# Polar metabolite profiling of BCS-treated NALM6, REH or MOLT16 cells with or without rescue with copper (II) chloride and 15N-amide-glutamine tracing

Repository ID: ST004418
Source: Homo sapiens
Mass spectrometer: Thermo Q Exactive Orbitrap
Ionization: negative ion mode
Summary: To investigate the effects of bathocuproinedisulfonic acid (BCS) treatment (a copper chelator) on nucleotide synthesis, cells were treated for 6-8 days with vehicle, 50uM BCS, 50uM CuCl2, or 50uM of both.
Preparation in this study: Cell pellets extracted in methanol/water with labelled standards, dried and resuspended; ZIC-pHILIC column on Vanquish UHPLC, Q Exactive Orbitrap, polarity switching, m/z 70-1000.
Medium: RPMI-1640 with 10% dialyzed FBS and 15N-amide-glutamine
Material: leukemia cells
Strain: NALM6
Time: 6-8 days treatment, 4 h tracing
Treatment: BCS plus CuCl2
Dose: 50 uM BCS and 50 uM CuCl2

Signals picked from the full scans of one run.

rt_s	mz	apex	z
145	126.997	1.0e6	1
145	277.029	8.3e5	1
145	279.993	6.3e5	1
145	127.986	4.5e5	-
145	143.981	4.4e5	-
145	703.997	4.4e5	1
145	197.013	4.1e5	-
145	206.005	2.7e5	-
145	176.037	1.9e5	-
145	163.078	1.6e5	-
145	560.993	1.6e5	-
145	207.013	1.5e5	-
145	183.104	1.3e5	-
145	199.011	1.2e5	-
145	277.010	1.2e5	2
146	129.057	1.9e6	1
146	157.088	2.6e5	-
146	214.146	1.6e5	-
148	515.982	2.5e5	1
148	526.166	1.4e5	-
148	647.990	8.1e5	-
148	135.058	3.9e5	-
148	173.120	1.9e5	-
148	178.985	1.7e5	-
148	649.986	1.2e5	-
149	132.058	1.3e6	-
149	171.069	7.6e5	-
149	130.043	7.5e5	-
149	257.982	6.9e5	-
149	120.058	6.5e5	-
149	124.053	4.2e5	-
149	118.043	3.5e5	-
149	123.058	3.3e5	-
149	136.053	3.0e5	-
149	185.083	2.3e5	-
149	121.042	2.0e5	-
149	137.037	1.8e5	-
149	111.058	1.4e5	-
149	214.073	1.3e5	-
151	382.986	1.7e5	-
152	151.042	1.3e5	-
154	381.982	1.2e6	-
154	182.988	4.2e5	-
157	260.530	5.0e5	-
157	148.989	1.2e5	-
158	192.068	3.7e5	-
158	536.097	2.9e5	-
159	519.070	9.6e5	1
160	260.029	1.7e6	-
161	261.937	5.9e5	1
161	126.013	6.7e5	-
161	128.010	2.0e5	-
161	149.002	1.5e5	-
163	258.922	1.4e5	-
164	310.003	2.9e5	1
166	101.061	3.0e5	-
166	179.000	1.9e5	-
167	303.498	7.0e5	2
167	304.496	3.7e5	-
167	299.996	1.2e5	-
169	130.933	3.8e5	-
169	132.931	2.0e5	-
170	147.022	1.4e6	1
170	114.938	2.0e5	-
170	148.989	1.3e5	-
170	304.998	1.2e5	-
170	134.049	1.2e5	-
172	123.904	2.3e5	-
172	149.995	1.4e5	-
173	166.056	3.9e5	-
173	105.937	1.3e5	-
175	150.991	1.1e6	-
175	190.056	1.0e6	1
175	143.073	1.4e5	-
175	415.008	1.4e5	1
175	258.921	1.3e5	-
175	178.929	1.2e5	-
175	534.996	1.2e5	-
176	366.351	2.6e5	3
176	367.017	2.1e5	3
176	298.998	2.0e5	2
176	149.999	1.5e6	1
176	447.975	1.1e6	-
176	178.985	2.2e5	-
177	353.050	3.1e5	-
178	121.031	1.4e6	1
178	366.970	9.4e5	-
178	533.993	3.9e5	-
178	407.002	3.6e5	-
178	442.933	1.5e5	-
178	180.997	1.2e5	-
180	448.966	4.8e5	-
181	397.947	6.3e5	-
181	148.989	1.3e5	-
182	154.016	1.7e5	-
187	224.979	3.1e5	-
187	148.989	1.2e5	-
188	202.037	2.1e5	-
188	198.955	1.4e5	-
190	110.993	8.7e5	-
